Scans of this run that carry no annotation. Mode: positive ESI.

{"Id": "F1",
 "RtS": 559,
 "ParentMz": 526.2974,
 "peaks": [[184.068, 999], [341.294, 353], [342.297, 108], [185.071, 72], [354.288, 67], [124.996, 55], [155.005, 45], [173.016, 41]]}

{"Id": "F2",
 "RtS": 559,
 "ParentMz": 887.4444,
 "peaks": [[887.443, 999], [313.263, 849], [463.200, 420], [855.427, 295], [481.207, 252], [575.183, 252], [314.265, 250], [557.170, 246], [869.430, 205], [613.201, 153], [464.203, 146], [318.958, 139], [649.223, 134], [336.959, 130], [224.977, 128], [702.443, 123], [838.409, 122], [870.423, 122]]}

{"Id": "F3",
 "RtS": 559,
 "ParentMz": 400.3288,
 "peaks": [[400.328, 999], [341.255, 320], [144.098, 170], [240.235, 146], [115.955, 134], [356.186, 104], [167.137, 75], [208.970, 66], [117.957, 65], [252.923, 65], [387.936, 65], [135.074, 64], [334.924, 64], [341.173, 64], [353.180, 64], [137.128, 63], [149.123, 63], [249.178, 63]]}

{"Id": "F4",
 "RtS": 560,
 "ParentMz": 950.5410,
 "peaks": [[184.067, 999], [524.354, 358], [341.294, 159], [525.359, 140], [421.257, 64], [185.072, 53], [508.288, 43], [342.299, 41]]}

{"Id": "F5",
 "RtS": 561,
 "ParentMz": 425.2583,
 "peaks": [[313.268, 999], [169.023, 743], [112.998, 639], [314.272, 149], [187.033, 84], [239.232, 49], [170.027, 42]]}

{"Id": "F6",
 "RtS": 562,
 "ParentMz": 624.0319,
 "peaks": [[622.028, 999], [540.005, 102], [477.988, 56]]}

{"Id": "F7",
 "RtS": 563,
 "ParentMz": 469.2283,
 "peaks": [[469.229, 999], [156.961, 570], [437.199, 492], [169.025, 381], [134.982, 191], [231.004, 169], [150.945, 151], [113.001, 143], [178.009, 139], [438.206, 139], [124.939, 137], [434.356, 131], [343.349, 129], [438.671, 129], [457.308, 129], [348.944, 127], [338.282, 125], [330.095, 121]]}

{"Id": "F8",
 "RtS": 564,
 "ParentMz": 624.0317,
 "peaks": [[622.029, 999], [540.005, 123], [477.988, 74], [558.015, 47]]}

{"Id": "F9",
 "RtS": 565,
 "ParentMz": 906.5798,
 "peaks": [[341.303, 999], [482.321, 502], [342.310, 252], [483.324, 223], [464.313, 164], [129.101, 140], [310.305, 125], [133.085, 119], [334.947, 103], [216.064, 100], [560.314, 100], [474.279, 98], [482.129, 96], [147.078, 95], [421.270, 93], [613.202, 93], [469.230, 91], [285.192, 90]]}

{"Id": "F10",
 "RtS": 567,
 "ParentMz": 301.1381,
 "peaks": [[299.347, 999], [186.219, 135], [159.190, 115], [298.343, 100], [158.189, 90], [187.224, 75], [184.072, 61], [162.943, 51]]}

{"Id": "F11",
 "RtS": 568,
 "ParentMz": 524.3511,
 "peaks": [[184.066, 999], [104.102, 186], [524.349, 132], [124.994, 72], [185.069, 55]]}

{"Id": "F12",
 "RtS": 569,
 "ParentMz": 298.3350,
 "peaks": [[298.335, 999], [186.213, 154], [158.184, 114], [159.187, 26], [184.197, 18], [187.217, 17], [156.167, 15]]}

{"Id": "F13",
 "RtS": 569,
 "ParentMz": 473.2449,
 "peaks": [[473.245, 999], [339.276, 530], [134.976, 249], [379.267, 148], [209.010, 146], [340.280, 136], [455.231, 51], [135.110, 47], [380.274, 45], [441.218, 44], [341.284, 36], [121.094, 32], [442.229, 23]]}

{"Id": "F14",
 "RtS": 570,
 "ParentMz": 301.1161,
 "peaks": [[299.325, 999], [187.209, 126], [298.321, 107], [159.179, 103], [186.204, 98], [158.177, 95]]}

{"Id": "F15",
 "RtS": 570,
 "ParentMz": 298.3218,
 "peaks": [[298.322, 999], [186.205, 163], [158.177, 135], [187.208, 23], [184.189, 17], [156.161, 15], [159.180, 8]]}

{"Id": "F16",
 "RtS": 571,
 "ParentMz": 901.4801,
 "peaks": [[169.012, 999], [339.261, 951], [433.235, 321], [340.263, 202], [112.990, 91], [187.020, 79], [434.237, 58], [265.229, 54]]}

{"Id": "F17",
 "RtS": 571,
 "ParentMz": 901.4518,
 "peaks": [[339.251, 999], [169.007, 996], [433.221, 319], [340.253, 186], [112.986, 85], [187.015, 72], [265.221, 67], [434.224, 65]]}

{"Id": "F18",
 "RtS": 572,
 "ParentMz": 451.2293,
 "peaks": [[169.007, 999], [339.251, 957], [112.987, 579], [340.253, 191], [187.014, 87], [135.101, 69], [265.221, 42]]}

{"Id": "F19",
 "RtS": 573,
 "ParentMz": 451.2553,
 "peaks": [[169.016, 999], [339.270, 870], [112.993, 615], [340.273, 160], [187.025, 89], [265.236, 52], [170.019, 51], [135.108, 51]]}

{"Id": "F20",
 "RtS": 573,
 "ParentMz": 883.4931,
 "peaks": [[169.016, 999], [473.235, 479], [433.244, 401], [474.240, 129], [339.268, 127], [434.247, 91], [265.234, 88], [307.242, 81], [112.994, 71], [133.078, 66], [177.100, 59], [170.018, 56], [187.026, 46]]}

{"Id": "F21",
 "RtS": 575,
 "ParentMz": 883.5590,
 "peaks": [[169.028, 999], [473.271, 674], [433.277, 363], [339.297, 162], [113.002, 99], [474.273, 97], [434.284, 63], [307.267, 60], [340.300, 51], [133.089, 48], [475.278, 45], [265.256, 43]]}

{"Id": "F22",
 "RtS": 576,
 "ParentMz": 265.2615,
 "peaks": [[150.952, 999], [168.963, 447], [118.924, 348], [186.973, 329], [136.934, 326], [204.983, 240], [172.958, 238], [154.947, 186], [206.978, 98], [161.072, 95], [224.992, 93], [210.115, 88], [136.963, 81], [210.973, 81], [180.918, 77], [130.956, 75], [151.961, 75], [205.029, 75]]}

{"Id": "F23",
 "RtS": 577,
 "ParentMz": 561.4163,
 "peaks": [[561.416, 999], [177.120, 104], [102.069, 79], [184.081, 73], [166.094, 71], [133.093, 67], [147.064, 65], [381.218, 60], [146.102, 53], [196.087, 49], [221.086, 48], [417.236, 48], [124.082, 46], [137.065, 46], [144.093, 45], [190.125, 45], [150.959, 45], [525.309, 44]]}

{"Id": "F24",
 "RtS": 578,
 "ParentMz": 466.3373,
 "peaks": [[294.321, 999], [312.331, 256], [295.323, 232], [466.336, 132], [448.326, 80], [155.012, 76], [392.297, 51], [339.293, 49], [313.335, 41]]}

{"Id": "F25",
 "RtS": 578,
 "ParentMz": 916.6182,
 "peaks": [[466.336, 999], [467.340, 293], [294.321, 244], [312.331, 156], [448.325, 103], [449.325, 65], [468.340, 45], [295.324, 40]]}

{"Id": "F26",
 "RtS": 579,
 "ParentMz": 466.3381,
 "peaks": [[294.321, 999], [312.331, 283], [295.323, 197], [466.335, 89], [313.334, 88], [448.325, 83], [155.013, 71], [392.300, 56], [339.295, 42]]}

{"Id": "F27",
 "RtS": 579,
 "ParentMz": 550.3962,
 "peaks": [[184.076, 999], [104.108, 180], [550.393, 173], [185.080, 72], [125.001, 64], [367.325, 56], [532.384, 48]]}

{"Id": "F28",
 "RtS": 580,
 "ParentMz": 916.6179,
 "peaks": [[466.337, 999], [294.320, 477], [467.341, 456], [448.327, 233], [312.331, 223], [392.297, 116], [468.343, 98], [449.327, 95], [423.291, 88], [334.943, 87], [473.271, 80], [133.088, 79], [339.298, 76], [393.299, 75], [390.969, 74], [465.221, 73], [169.029, 72], [295.324, 70]]}

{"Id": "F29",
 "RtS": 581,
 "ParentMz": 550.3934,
 "peaks": [[184.076, 999], [104.108, 200], [550.393, 178], [185.079, 115], [125.000, 72], [532.382, 72], [258.115, 61]]}

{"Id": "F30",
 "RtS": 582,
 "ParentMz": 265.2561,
 "peaks": [[150.947, 999], [168.959, 513], [136.934, 278], [186.969, 248], [154.943, 245], [118.923, 230], [163.154, 206], [95.088, 187], [121.106, 179], [193.104, 113], [153.935, 111], [176.965, 108], [173.123, 107], [137.078, 104], [152.967, 104], [109.100, 103], [134.958, 101], [154.090, 101]]}

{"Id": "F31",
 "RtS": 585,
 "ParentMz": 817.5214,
 "peaks": [[169.023, 999], [515.251, 294], [112.998, 191], [409.264, 177], [170.024, 84], [297.274, 79], [516.258, 60], [410.269, 51]]}

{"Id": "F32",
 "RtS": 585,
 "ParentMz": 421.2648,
 "peaks": [[169.023, 999], [112.997, 746], [98.982, 124], [155.007, 76], [114.000, 52], [419.263, 40]]}

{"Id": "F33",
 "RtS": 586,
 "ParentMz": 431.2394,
 "peaks": [[169.019, 999], [431.238, 838], [112.994, 574], [191.000, 544], [134.978, 186], [132.096, 120], [337.163, 118], [139.013, 117], [337.261, 112], [175.008, 107], [170.031, 92], [280.939, 92], [165.079, 91], [155.059, 82], [202.023, 82], [298.953, 82], [305.703, 79], [153.125, 77]]}

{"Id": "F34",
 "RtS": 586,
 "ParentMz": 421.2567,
 "peaks": [[169.020, 999], [112.995, 614], [155.004, 228], [170.022, 96], [98.981, 48], [265.251, 42]]}

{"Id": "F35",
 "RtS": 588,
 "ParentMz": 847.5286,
 "peaks": [[169.022, 999], [327.283, 659], [421.259, 340], [283.256, 327], [441.229, 205], [431.249, 142], [284.260, 129], [112.997, 127], [166.089, 126], [144.070, 125], [177.109, 125], [309.275, 119], [187.035, 107], [245.129, 105], [199.126, 103], [133.084, 94], [334.271, 91], [409.261, 91]]}

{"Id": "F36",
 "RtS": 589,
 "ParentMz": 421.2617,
 "peaks": [[112.997, 999], [169.022, 961], [155.007, 455], [98.981, 151], [135.113, 99], [95.085, 83], [170.024, 70], [121.100, 66], [265.247, 64], [165.156, 56], [419.268, 56], [191.176, 55], [164.148, 54], [313.196, 49], [123.114, 49], [157.012, 48], [111.117, 48], [339.217, 40]]}

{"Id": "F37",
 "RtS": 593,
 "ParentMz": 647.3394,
 "peaks": [[647.339, 999], [184.072, 191], [177.113, 170], [190.121, 129], [309.280, 129], [331.169, 86], [233.068, 82], [144.077, 77], [297.275, 75], [481.256, 72], [437.229, 68], [153.007, 67], [180.155, 65], [320.690, 64], [321.128, 64], [133.085, 63], [419.742, 63], [195.106, 63]]}

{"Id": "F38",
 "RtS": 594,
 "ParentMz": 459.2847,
 "peaks": [[459.282, 999], [169.024, 425], [365.296, 274], [112.999, 205], [343.220, 80], [427.263, 73], [403.199, 69], [125.128, 67], [133.088, 66], [134.985, 60], [221.015, 57], [366.304, 56], [191.059, 55], [306.996, 55], [110.102, 54], [123.117, 54], [166.031, 54], [113.996, 53]]}

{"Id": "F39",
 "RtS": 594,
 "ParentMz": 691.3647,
 "peaks": [[309.278, 999], [691.365, 468], [133.085, 370], [177.112, 288], [310.283, 235], [102.066, 200], [144.077, 193], [146.092, 175], [188.103, 158], [155.098, 156], [166.088, 150], [184.073, 122], [321.234, 112], [283.260, 103], [124.080, 98], [349.189, 90], [221.139, 88], [394.315, 88]]}

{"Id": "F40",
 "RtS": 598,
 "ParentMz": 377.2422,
 "peaks": [[155.010, 999], [98.983, 870], [137.000, 106], [157.012, 76], [112.124, 63], [136.115, 61], [313.994, 61], [153.006, 57], [137.137, 56], [64.919, 52], [69.974, 51], [71.072, 50], [365.237, 50], [192.110, 49], [222.872, 49], [119.056, 48], [295.200, 48], [93.031, 47]]}

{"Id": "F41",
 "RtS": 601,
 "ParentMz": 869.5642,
 "peaks": [[169.025, 999], [113.000, 250], [187.037, 244], [435.286, 80], [305.286, 71], [437.301, 67], [170.028, 57]]}

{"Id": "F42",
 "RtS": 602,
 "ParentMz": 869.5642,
 "peaks": [[169.025, 999], [187.035, 336], [112.999, 269], [435.284, 137], [437.301, 56], [185.019, 55], [170.029, 53], [109.101, 48]]}

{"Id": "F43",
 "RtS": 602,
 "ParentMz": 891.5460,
 "peaks": [[457.268, 999], [458.272, 274], [459.281, 218], [169.026, 91], [363.281, 52], [341.303, 43], [191.008, 40]]}

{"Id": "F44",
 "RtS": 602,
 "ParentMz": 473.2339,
 "peaks": [[150.946, 999], [341.305, 659], [168.954, 388], [134.980, 196], [186.965, 185], [204.978, 172], [164.970, 148], [459.224, 146], [267.324, 124], [140.071, 123], [279.052, 119], [339.189, 119], [301.159, 117], [242.984, 113], [376.889, 113], [196.054, 112], [252.005, 112], [292.193, 112]]}

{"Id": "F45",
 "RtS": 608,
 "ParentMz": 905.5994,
 "peaks": [[169.028, 999], [341.310, 876], [435.292, 349], [342.313, 202], [113.001, 87], [436.296, 85], [187.039, 79], [170.032, 44]]}

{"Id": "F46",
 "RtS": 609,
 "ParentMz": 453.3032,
 "peaks": [[341.310, 999], [169.028, 998], [113.001, 620], [342.312, 210], [187.038, 81], [170.032, 52]]}

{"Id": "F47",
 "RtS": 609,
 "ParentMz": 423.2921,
 "peaks": [[113.000, 999], [169.027, 994], [94.989, 56], [158.979, 52], [171.036, 49], [168.959, 41]]}

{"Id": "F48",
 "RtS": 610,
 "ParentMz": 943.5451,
 "peaks": [[943.545, 999], [341.308, 654], [491.253, 512], [492.252, 248], [585.231, 246], [641.266, 211], [912.520, 158], [911.522, 154], [312.296, 153], [925.544, 153], [509.266, 141], [342.310, 138], [677.297, 134], [603.241, 125], [659.275, 125], [169.031, 118], [477.233, 115], [510.266, 114]]}

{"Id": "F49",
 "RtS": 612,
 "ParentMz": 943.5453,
 "peaks": [[943.539, 999], [491.253, 424], [341.310, 423], [603.237, 255], [585.234, 230], [342.311, 210], [911.516, 199], [509.257, 145], [477.236, 136], [659.270, 122], [224.986, 120], [492.261, 120], [925.527, 114], [354.992, 111], [336.975, 108], [926.541, 106], [660.282, 104], [627.233, 103]]}

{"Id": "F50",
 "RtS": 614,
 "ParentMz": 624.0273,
 "peaks": [[622.024, 999], [540.001, 121], [477.986, 52], [558.014, 43]]}

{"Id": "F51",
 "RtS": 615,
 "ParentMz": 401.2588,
 "peaks": [[401.260, 999], [155.010, 213], [98.984, 187], [399.303, 152], [194.972, 118], [181.189, 111], [287.117, 98], [271.153, 93], [244.954, 91], [102.979, 89], [247.149, 89], [100.073, 88], [185.939, 88], [337.954, 86], [130.997, 85], [193.183, 83], [215.760, 83], [251.134, 83]]}

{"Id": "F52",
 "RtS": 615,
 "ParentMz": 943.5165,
 "peaks": [[943.514, 999], [311.289, 644], [491.235, 427], [341.299, 383], [133.083, 294], [312.295, 259], [911.479, 239], [342.302, 219], [585.218, 219], [492.241, 218], [603.230, 189], [177.108, 177], [509.239, 171], [477.219, 164], [659.255, 146], [925.502, 137], [175.092, 135], [168.104, 127]]}

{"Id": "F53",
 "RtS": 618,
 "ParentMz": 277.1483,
 "peaks": [[149.023, 999], [121.026, 296], [171.970, 155], [176.927, 118], [179.970, 105], [151.032, 103], [146.071, 98], [251.925, 98], [142.029, 96], [204.997, 95], [273.083, 95], [210.882, 94], [173.132, 92], [184.932, 92], [167.032, 91], [100.993, 88], [118.920, 85], [201.049, 85]]}

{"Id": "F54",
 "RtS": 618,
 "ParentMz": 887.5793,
 "peaks": [[311.296, 999], [169.026, 982], [341.304, 313], [133.086, 269], [177.113, 252], [435.290, 184], [146.094, 166], [102.067, 154], [187.039, 150], [312.299, 145], [124.081, 131], [188.104, 130], [313.298, 111], [155.100, 104], [436.298, 97], [342.311, 93], [144.078, 88], [287.148, 88]]}

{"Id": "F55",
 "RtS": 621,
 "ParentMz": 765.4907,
 "peaks": [[765.494, 999], [497.230, 116], [523.229, 94], [184.060, 83], [489.208, 72], [135.089, 70], [373.836, 66], [117.082, 65], [104.068, 64], [234.894, 62], [284.238, 62], [587.642, 61], [102.060, 58], [536.691, 58], [240.941, 58], [202.933, 56], [210.994, 54], [232.112, 53]]}

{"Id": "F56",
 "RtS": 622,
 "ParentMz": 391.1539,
 "peaks": [[391.154, 999], [389.227, 228], [303.167, 126], [148.026, 122], [98.989, 102], [144.925, 99], [281.102, 96], [152.976, 95], [282.266, 92], [309.136, 92], [348.087, 92], [174.849, 91], [149.015, 89], [143.012, 88], [285.155, 86], [321.189, 86], [325.191, 86], [110.002, 82]]}

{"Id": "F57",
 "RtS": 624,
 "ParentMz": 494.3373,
 "peaks": [[322.332, 999], [340.341, 247], [323.336, 236], [494.335, 204], [155.005, 134], [184.061, 120], [476.332, 105], [303.169, 85], [156.954, 65], [267.160, 61], [465.209, 61], [420.304, 54], [367.303, 51], [265.145, 49], [324.337, 48], [237.154, 47], [341.343, 46], [164.922, 46]]}

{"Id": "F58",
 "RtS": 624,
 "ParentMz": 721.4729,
 "peaks": [[721.471, 999], [491.217, 228], [184.061, 156], [283.254, 119], [177.100, 111], [509.241, 105], [133.081, 80], [124.073, 75], [233.059, 74], [224.970, 65], [206.963, 63], [135.088, 57], [188.095, 55], [265.149, 54], [209.051, 53], [511.477, 53], [120.074, 52], [190.110, 52]]}

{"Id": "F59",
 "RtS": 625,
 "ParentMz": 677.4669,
 "peaks": [[677.467, 999], [144.073, 48], [179.118, 46], [102.065, 45], [124.079, 42], [311.283, 41], [497.254, 41], [177.108, 37], [133.081, 31], [155.098, 28], [283.275, 28], [297.025, 28], [221.143, 27], [116.131, 26], [184.070, 26], [367.118, 26], [541.212, 26], [657.340, 26]]}

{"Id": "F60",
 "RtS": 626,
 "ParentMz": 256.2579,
 "peaks": [[256.259, 999], [102.088, 133], [116.105, 103], [144.134, 87], [118.950, 82], [172.167, 77], [93.068, 72], [115.103, 63], [100.073, 61], [148.086, 61], [159.085, 59], [167.139, 59], [117.108, 56], [97.988, 55], [71.047, 52], [172.968, 52], [124.118, 50], [151.146, 50]]}

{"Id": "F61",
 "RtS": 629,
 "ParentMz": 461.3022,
 "peaks": [[169.025, 999], [112.999, 578], [170.028, 102], [341.179, 46], [201.096, 43], [119.086, 43], [121.102, 42], [133.918, 41], [179.178, 41]]}

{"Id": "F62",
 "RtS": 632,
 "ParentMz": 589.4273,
 "peaks": [[589.426, 999], [133.083, 169], [165.059, 128], [141.007, 120], [544.329, 112], [97.030, 103], [139.034, 103], [230.042, 95], [283.257, 95], [124.085, 93], [309.166, 93], [144.986, 92], [210.113, 91], [173.068, 89], [179.055, 82], [184.093, 82], [190.118, 82], [385.033, 82]]}

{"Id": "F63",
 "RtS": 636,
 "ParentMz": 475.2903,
 "peaks": [[307.109, 999], [251.047, 772], [363.172, 754], [364.174, 309], [252.049, 182], [367.319, 145], [308.112, 131], [419.232, 105], [341.306, 83], [365.172, 64], [307.148, 53], [134.982, 50], [381.304, 47], [169.024, 42], [209.018, 41]]}

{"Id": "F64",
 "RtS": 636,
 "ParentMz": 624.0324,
 "peaks": [[622.029, 999], [540.004, 145], [477.988, 53]]}

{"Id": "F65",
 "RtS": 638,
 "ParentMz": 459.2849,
 "peaks": [[459.284, 999], [457.347, 773], [367.318, 238], [134.981, 230], [191.006, 217], [365.302, 198], [169.025, 126], [112.999, 93], [135.003, 67], [429.278, 57], [366.307, 55], [457.412, 52], [192.008, 39], [368.331, 39], [427.252, 33]]}

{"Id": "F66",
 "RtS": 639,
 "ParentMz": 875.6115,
 "peaks": [[169.026, 999], [112.999, 311], [439.317, 198], [437.301, 187], [325.309, 95], [327.323, 89], [170.030, 74], [438.308, 65], [440.320, 49], [111.115, 41]]}

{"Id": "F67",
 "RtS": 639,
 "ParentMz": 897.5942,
 "peaks": [[459.284, 999], [461.299, 480], [460.288, 309], [462.301, 131]]}

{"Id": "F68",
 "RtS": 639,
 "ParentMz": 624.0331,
 "peaks": [[622.030, 999], [540.005, 124], [477.988, 43]]}

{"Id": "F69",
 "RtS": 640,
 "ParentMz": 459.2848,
 "peaks": [[459.284, 999], [457.349, 364], [191.009, 293], [134.981, 203], [365.304, 105], [367.316, 89], [113.000, 61], [427.257, 50], [262.941, 46], [441.267, 31], [175.011, 30], [168.958, 28], [206.972, 26], [366.306, 26], [224.986, 22], [401.246, 22], [298.966, 21], [152.998, 20]]}

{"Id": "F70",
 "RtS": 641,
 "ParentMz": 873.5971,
 "peaks": [[169.026, 999], [112.999, 189], [437.302, 180], [439.313, 75], [325.308, 72], [170.029, 54]]}

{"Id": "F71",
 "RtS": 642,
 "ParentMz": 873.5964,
 "peaks": [[169.026, 999], [437.301, 238], [113.000, 132], [325.311, 65], [439.316, 47], [438.306, 45], [170.029, 45]]}

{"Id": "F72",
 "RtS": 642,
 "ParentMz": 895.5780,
 "peaks": [[459.284, 999], [460.287, 221], [461.298, 125]]}

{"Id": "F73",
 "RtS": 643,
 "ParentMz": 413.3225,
 "peaks": [[413.322, 999], [376.316, 268], [339.226, 62], [165.021, 55], [319.161, 53], [180.073, 48], [192.955, 46], [228.006, 46], [335.294, 46], [376.406, 46], [168.959, 45], [312.201, 44], [348.010, 44], [149.008, 43], [159.017, 43], [316.709, 43], [156.979, 43], [337.181, 43]]}

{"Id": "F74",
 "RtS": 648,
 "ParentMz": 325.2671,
 "peaks": [[325.266, 999], [186.217, 570], [165.160, 283], [134.004, 165], [187.225, 155], [121.111, 150], [103.075, 135], [98.958, 128], [109.100, 126], [178.899, 126], [197.010, 124], [125.094, 122], [139.037, 122], [227.196, 118], [296.254, 118], [223.116, 115], [276.089, 115], [153.094, 113]]}

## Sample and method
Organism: Homo sapiens
Instrument: maXis
Material: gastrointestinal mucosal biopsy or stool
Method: aqueous extract, maXis
Data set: Human dataset
Tags: Human, Gastrointestinal tract
